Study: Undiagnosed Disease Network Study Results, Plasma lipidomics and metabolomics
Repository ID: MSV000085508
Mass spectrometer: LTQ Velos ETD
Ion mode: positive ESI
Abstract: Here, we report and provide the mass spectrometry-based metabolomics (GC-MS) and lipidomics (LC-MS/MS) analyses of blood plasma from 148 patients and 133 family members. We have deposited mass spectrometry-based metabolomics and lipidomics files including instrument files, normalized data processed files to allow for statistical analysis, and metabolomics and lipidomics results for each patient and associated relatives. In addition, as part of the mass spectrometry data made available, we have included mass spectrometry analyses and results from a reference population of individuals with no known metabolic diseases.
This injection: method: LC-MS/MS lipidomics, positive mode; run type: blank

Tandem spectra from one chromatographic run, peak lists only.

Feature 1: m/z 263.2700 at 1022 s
up to 5%	146.1376 203.1682
5 to 25%	245.1496
over 25%	132.1046

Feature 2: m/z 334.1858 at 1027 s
5 to 25%	113.0798 115.0221 169.0661 157.1280 101.1367 274.2461 299.2997 204.2304 215.1077 111.0251 275.0606 123.1587 288.3134 276.1735 155.1266 131.1199 271.0628 149.1222 139.0738 298.2582 153.1607 121.1586 185.1816
over 25%	317.1780 316.2614 97.1222 167.0412 99.0572

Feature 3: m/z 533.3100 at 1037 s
5 to 25%	403.3625 475.3024 445.3811 487.4319 457.3685 498.3563 433.2845 401.2638 521.7737 347.2853 514.4948 459.2625 253.1499 489.3798 497.4589 343.2236 471.2937 527.5959 289.2123 255.2136 271.1993 491.2643 375.1425 361.2867
over 25%	515.4115 525.0144 516.3217 473.4038

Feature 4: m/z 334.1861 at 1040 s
5 to 25%	113.1039 99.1010 157.1482 149.1436 215.1269 109.1032 299.2666 276.1729 257.1625 167.1465 306.3336 155.1504 274.2617 141.1250 315.7085 298.0594 123.1121 95.0742 275.1552 272.2654 220.2530 203.1392
over 25%	317.2358 316.3294 171.1241 96.9908 101.0031 169.1313

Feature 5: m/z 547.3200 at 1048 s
5 to 25%	489.3312 528.6640 512.4015 459.3830 503.4522 538.2985 473.2386 379.2298 501.3200 433.2600 471.3096 211.1156 485.4904 447.2865 303.2039 539.0380 305.2473 361.3066 345.3116 377.2002 391.2383 403.3882 289.1029 517.3881
over 25%	529.4468 530.3467 487.2355 417.3228

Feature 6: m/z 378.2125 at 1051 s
5 to 25%	101.1104 343.2916 111.1490 140.9949 109.1258 138.9095 359.3790 85.1105 320.2695 137.1695 363.0938 336.3076 231.1878 95.1214 316.2287 369.4295 295.1475 82.9083 327.2291
over 25%	361.2018 360.2689 99.0928 115.0361 122.9668 113.0939 157.0952 318.1637 248.0911

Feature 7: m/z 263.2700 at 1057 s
5 to 25%	245.1814
over 25%	132.1279

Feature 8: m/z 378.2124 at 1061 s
5 to 25%	137.1389 109.1218 159.1046 343.2098 142.0618 231.1350 125.0933 320.1286 95.1175 359.2873 131.0331 155.1678 280.2515 342.2575 321.2394
over 25%	360.2408 361.2237 97.1226 115.1029 248.2244 99.0450 157.1000 101.0300 123.0184 113.0469 141.1403 111.1379 318.1498

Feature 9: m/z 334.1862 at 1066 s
5 to 25%	299.1778 99.0037 109.0469 204.0599 113.0621 167.1602 169.1174 306.1373 157.1913 149.0870 123.1276 274.2373 257.0999 199.0113 222.2068 153.1241 267.1808 246.3092 271.1296 95.1078 131.0857 155.1196 289.3284
over 25%	317.1552 316.2144 101.1369 171.1926 97.0666

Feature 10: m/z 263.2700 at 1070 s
5 to 25%	245.1529
over 25%	132.1081

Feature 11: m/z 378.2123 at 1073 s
5 to 25%	101.0512 123.0511 343.2131 342.3792 154.9874 314.9387 125.1062 137.1201 334.0316 131.0655 311.1983 271.2812 171.2092 290.1914 332.2661 109.1253 83.0546
over 25%	361.2590 360.2902 248.2134 99.0420 141.0987 318.0024 115.0288 111.1065 113.0943 157.0658 97.0641

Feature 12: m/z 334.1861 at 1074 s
5 to 25%	157.1435 274.1638 299.1585 123.1234 111.1299 290.2439 109.0686 149.1396 101.1386 166.9708 241.1822 271.1605 203.2440 127.1307 138.9763 220.1876 257.2268 129.1674 141.1238 176.1643 283.2563
over 25%	317.1692 316.2782 215.1779 171.1053 113.1057 169.1401 115.1382

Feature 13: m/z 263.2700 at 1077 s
up to 5%	146.1705
5 to 25%	245.1858
over 25%	132.0855

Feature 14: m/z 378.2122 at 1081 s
5 to 25%	123.0352 248.2338 141.0816 343.2983 142.1261 155.1816 171.2228 137.1694 231.2703 350.3979 191.2249 195.2106 320.3347 124.9993 331.8951 342.4129 95.1014 334.2909 357.8860 299.2263 369.6897 335.9869
over 25%	360.2740 361.2923 115.0512 113.1166 157.1422 318.2133

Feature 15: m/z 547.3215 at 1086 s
up to 5%	267.2174 447.3779 445.3311 357.2960 361.2364
5 to 25%	417.2225 489.2664 528.5872 511.9539 503.0475 459.3299 473.2974 538.7832 379.2279 501.4379 401.1409 471.2927 344.9420 403.4269 319.2982 443.3129 453.2963 305.2641 303.1071 510.8756
over 25%	529.4433 530.3517 487.2265

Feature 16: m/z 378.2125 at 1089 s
5 to 25%	111.1179 97.1051 318.2954 137.0524 142.1336 95.0972 181.1727 290.2577 109.1480 264.2853 153.0397 359.3795 155.1360 85.0626 231.0823 192.9044 332.3732 159.1761 336.2946
over 25%	360.3896 361.1836 115.1158 99.0298 113.0666 248.1448 141.0680 157.0485 343.2238

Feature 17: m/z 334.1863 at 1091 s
up to 5%	141.1290 95.8892 175.1252 156.0815 245.1379
5 to 25%	101.1255 149.1606 123.1469 169.1611 274.1698 109.0389 113.1175 99.0714 157.0745 115.0650 215.1063 111.1369 227.2135 257.1739 288.2162 299.0961 167.1246 204.2114 292.1552
over 25%	317.1519 316.2005 97.0233 171.1799

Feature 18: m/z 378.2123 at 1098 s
5 to 25%	141.0469 101.0568 123.1529 318.2298 343.1401 342.2528 155.2006 95.1181 159.0560 301.1781 142.0891 81.0598 191.1854 139.1703 319.1367 127.0774 277.2106 231.1734 320.1672
over 25%	360.2540 361.1365 99.0269 115.0697 248.2105 113.0723 156.9597 97.0481 111.0770

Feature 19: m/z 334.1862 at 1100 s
5 to 25%	169.1622 157.1282 149.0701 99.0415 115.1369 215.0388 274.2013 167.2047 299.1279 276.2323 204.2195 290.1639 187.2167 123.1087 189.0935 124.1439 111.1228 203.2463 159.0325 139.1106 298.2441 243.2190 95.1337
over 25%	317.1367 316.2611 113.0596 101.1102 171.1651

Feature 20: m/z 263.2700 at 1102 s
up to 5%	146.1447
5 to 25%	245.1895
over 25%	132.0941

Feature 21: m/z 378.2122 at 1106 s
5 to 25%	115.1551 141.0656 343.2419 336.2094 151.1449 320.1729 125.0969 342.3454 363.1576 127.1597 155.1883 139.1305 159.1005 231.2770 334.3219 95.0616 117.0402 280.2094 132.9680
over 25%	360.2136 361.2018 97.0753 99.0417 157.0846 248.2383 113.0985 318.1053 123.1414

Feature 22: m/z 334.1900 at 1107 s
5 to 25%	171.2035 274.2266 115.0828 113.0647 157.0993 306.2317 169.1400 276.0845 123.1544 149.0990 288.1458 215.1522 109.1012 192.1960 141.1105 131.1729 292.1310 275.1554 139.1579 244.2058 155.1245 271.2422 167.1485 183.2275 220.0651
over 25%	317.2349 316.1379 101.1408

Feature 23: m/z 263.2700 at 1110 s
up to 5%	146.1866 205.1374
5 to 25%	245.2025
over 25%	132.1175

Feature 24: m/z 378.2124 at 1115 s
5 to 25%	111.0940 195.0264 336.3515 327.0554 159.1261 320.2611 231.2478 169.0988 109.1250 95.1307 321.3249 142.0875 227.2638
over 25%	361.1929 360.2119 141.1335 99.1078 248.1518 101.0209 157.1299 113.1085 97.0974 115.1460 343.2173 155.1670 123.1409 290.2310 318.3208

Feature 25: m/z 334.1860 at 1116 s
5 to 25%	101.0582 149.1646 97.0667 169.1345 99.0585 299.0941 274.3176 113.0920 123.0875 155.0932 109.0924 157.1367 288.3127 215.1813 131.1215 270.8192 203.2333 141.0981 276.1486 111.0652 275.2966 167.1093 292.0962 278.2008 230.2487
over 25%	317.1704 316.2349 171.0005

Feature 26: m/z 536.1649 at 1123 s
up to 5%	239.0953 225.0433 503.1086 355.0703
5 to 25%	344.9770 341.0183 221.0848 147.0659 326.9662 359.0288 223.0639 167.0556
over 25%	281.0514 299.0621 415.0372 149.0451

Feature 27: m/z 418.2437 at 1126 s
up to 5%	372.8458 347.3249 263.2235 291.2644 384.3548 342.2223 279.2389
5 to 25%	383.2822 359.2731 361.2755 85.0848 363.2477 149.0948 331.2776 289.2505 261.1948 113.1092 375.3699 410.6795 305.1629 219.2240 400.3620 195.1752 151.1935
over 25%	401.3308 275.1574 402.2570 293.1631

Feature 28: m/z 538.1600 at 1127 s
5 to 25%	346.9738 147.0658 151.0416 343.0153 361.0258 221.0845 328.9623 416.0369 415.0368 167.0555 150.0439 341.0188 223.0662 344.9769 419.8527 478.8640 505.1070 225.0590 345.9773 326.9641
over 25%	283.0484 417.0349 281.0512 149.0449 301.0591 299.0619 282.0519 300.0627

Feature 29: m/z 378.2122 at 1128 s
5 to 25%	318.1363 101.0362 248.1602 141.1100 142.1001 155.0813 343.2182 320.3385 137.1403 220.1873 231.1456 131.1062 125.1628 286.8169 333.3899 193.1216 87.0827 139.1704 285.0927 171.2121 315.0229 109.0847
over 25%	360.2342 361.2267 99.0262 115.0478 113.1060 157.1267

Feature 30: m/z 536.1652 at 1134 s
up to 5%	239.0948 225.0436 503.1107 355.0723
5 to 25%	344.9769 341.0186 147.0659 221.0850 359.0288 326.9664 223.0639 167.0555
over 25%	281.0514 299.0621 149.0451 415.0372

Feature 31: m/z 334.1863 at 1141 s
5 to 25%	299.2311 171.0590 157.0527 99.0945 274.1814 169.0464 113.1546 298.1515 215.2368 123.1098 187.1305 167.1971 259.0779 181.1600 225.1624 164.1528 131.0855 125.0771 276.2221 149.0143 203.2071 281.2575 242.2358 306.1890
over 25%	317.2446 316.2474 101.1319 97.0417

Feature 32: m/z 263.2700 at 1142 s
up to 5%	146.1380 221.1054
5 to 25%	245.1745
over 25%	132.1116

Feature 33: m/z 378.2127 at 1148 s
5 to 25%	319.2413 289.3471 142.1429 311.2066 137.1525 121.1179 171.2079 273.3417 85.0679 181.0039 114.1214 131.1034 301.1762 333.3257 231.0373 159.1101
over 25%	361.2515 360.2656 99.1057 115.0563 157.1660 248.2111 343.1477 141.1452 97.0664 123.1415 318.1870 111.1386

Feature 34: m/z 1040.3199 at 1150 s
over 25%	1022.0302 1022.9415 1005.6039 752.3165 979.8401 980.6198 955.4304 908.7393 1004.3234 661.4547 584.3080 981.8622 796.1367 852.2034 444.9786 778.5488 982.6845 724.5817 912.5449 894.6007 732.0746 347.1963 1026.2927 952.4682 835.3242 592.1218 616.7209 988.1666

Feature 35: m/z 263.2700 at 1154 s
5 to 25%	245.2217
over 25%	132.1292

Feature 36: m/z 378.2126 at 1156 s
5 to 25%	101.0767 113.1536 248.1561 97.1335 155.1190 111.1053 141.0834 123.1436 142.1553 290.2755 231.0717 334.3036 342.3044 280.2711 327.3230 129.1547 336.1849 125.1618 350.4007 337.2666 127.1172
over 25%	360.2521 361.2056 115.0687 99.0918 157.1507 318.0616 343.2798

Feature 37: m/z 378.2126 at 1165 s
5 to 25%	332.2495 320.3456 343.2469 125.1349 301.2013 259.1505 295.2358 231.1114 264.2040 171.0179 369.2857 169.1442 243.9739 155.0992 276.1777 139.1173 163.1220
over 25%	361.1238 360.1646 99.0993 115.1327 248.2331 101.0337 157.0905 97.1092 113.0757 318.2022 141.0893

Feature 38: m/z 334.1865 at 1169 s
5 to 25%	115.0643 101.0557 169.2137 215.2276 109.1434 149.1364 113.0970 274.2836 299.2274 99.0582 141.0735 139.1037 298.2818 276.1333 204.1982 167.1452 111.1354 275.0454 257.2481 95.0640 222.2084 267.2646 165.0694 131.1035
over 25%	317.2115 316.2051 171.1634 157.1287

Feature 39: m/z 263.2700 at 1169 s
up to 5%	146.1111 217.1095
5 to 25%	245.1325
over 25%	132.1115

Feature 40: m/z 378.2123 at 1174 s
5 to 25%	343.2181 111.1035 141.1036 342.3519 320.1314 121.1407 137.0954 95.1014 290.3309 159.0667 125.0863 171.1352 333.2320 231.1171 337.2486 139.1786 191.1487 109.0173 127.1038
over 25%	360.1339 361.2172 115.1073 123.1379 99.1113 157.0948 318.2403 113.1345 248.1466

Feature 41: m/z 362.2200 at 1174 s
up to 5%	232.2302 275.2578 137.1038 316.2719 181.2219 334.3544 215.1769 179.1792 305.1470 343.2659 299.1356 281.0545 194.1245 109.1465 326.2943 284.8020 218.8323 243.1199 303.2833
5 to 25%	112.9948 157.0630 327.1673 302.2416 123.0630 115.0804 132.1015
over 25%	345.2123 344.3744

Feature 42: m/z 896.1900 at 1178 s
up to 5%	655.4033 836.4705 807.4960 852.3558 783.3774 837.4037 787.1053 765.5193 283.3192 782.1829 723.4484 811.0851
5 to 25%	877.9391 861.0331 773.1736 847.1320 879.8503 588.4551 863.2104 835.6156
over 25%	879.0372 788.9014

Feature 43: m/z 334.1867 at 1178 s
5 to 25%	299.2402 109.1486 115.1459 171.0584 274.0709 169.1252 113.1368 111.0856 149.1402 167.0406 204.2471 121.1302 123.0878 271.3258 257.1390 141.1683 157.1268 139.1058 143.1147 306.3748 292.2247 220.2158 189.2050 155.1986 288.3188
over 25%	316.2022 317.1270 97.1359

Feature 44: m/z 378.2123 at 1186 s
5 to 25%	157.1816 101.0406 290.1161 111.1515 95.0874 141.1321 231.1067 123.1415 85.0750 139.1247 109.0701 342.4038 195.2236 317.3824 137.1828 259.0751 320.2849 334.1709 327.3039 293.1297
over 25%	360.2053 361.2239 115.1219 99.0536 248.1640 343.2984 113.0258 318.2613

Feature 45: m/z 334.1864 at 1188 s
5 to 25%	101.1288 157.1538 169.1930 115.0551 215.1674 113.0711 111.0752 204.0774 109.0912 99.1345 271.1136 149.0195 257.1605 246.1454 306.3063 267.3123 125.1511 243.1671 288.3420 255.2774 167.0757 153.0562 220.1792
over 25%	317.2212 316.2093 97.1245 299.1959 171.1102

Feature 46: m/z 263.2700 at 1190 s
up to 5%	146.1421 217.2272 221.0890
5 to 25%	245.1711
over 25%	132.1465

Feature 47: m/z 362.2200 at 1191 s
up to 5%	232.2218 215.1764 141.1313 155.1307 132.0516 260.0277 139.1618 133.1662 295.3390 151.0852 288.1683 127.1122 316.2668
5 to 25%	99.0732 157.1342 101.0376 123.1661 327.1494 115.0976 97.0386 326.3153 111.1388 302.2270 181.2338 303.1571 318.3322
over 25%	345.1638 344.3397

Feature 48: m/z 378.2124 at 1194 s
5 to 25%	111.0847 123.1511 101.1103 141.1147 343.2040 290.3032 320.2557 319.2406 363.2947 333.3747 195.1867 125.1398 335.0143 85.0349 231.2020 232.9722 117.1309 142.1668 139.1382 334.2181
over 25%	360.3474 361.2130 115.1173 97.1276 99.0284 248.1521 157.1360 318.2205

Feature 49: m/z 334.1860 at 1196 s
up to 5%	219.9586
5 to 25%	149.1435 99.0729 274.2089 167.1826 157.1977 215.2482 109.0836 204.1978 299.1929 153.0948 125.0439 246.1411 289.1853 155.1775 271.1606 115.1075 267.3030 275.0987 183.2227 203.1637 135.1792 273.2161
over 25%	316.2763 317.1728 101.1107 171.0935 169.1940

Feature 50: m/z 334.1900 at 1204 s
5 to 25%	157.1639 149.1497 274.0792 215.1584 167.0851 299.2455 113.1511 171.1292 169.1176 276.2756 155.1256 95.0537 275.3374 109.1232 298.2865 125.1192 290.2423 241.2775 204.2437 191.0381 153.1330 229.1656 123.0049
over 25%	317.1190 316.2280 101.0925 97.1323 115.1242

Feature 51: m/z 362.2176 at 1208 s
up to 5%	320.1906 221.2326 299.2414 343.3573 286.3535 133.1463 232.1390 303.0666 260.2161 141.0200 273.2024 316.2804 195.1036 318.2203 288.3409 159.2085
5 to 25%	97.0627 113.1352 302.1642 157.0893 327.2862 123.1246 101.0298 181.0709 215.1788 139.1663
over 25%	345.2063 344.3716
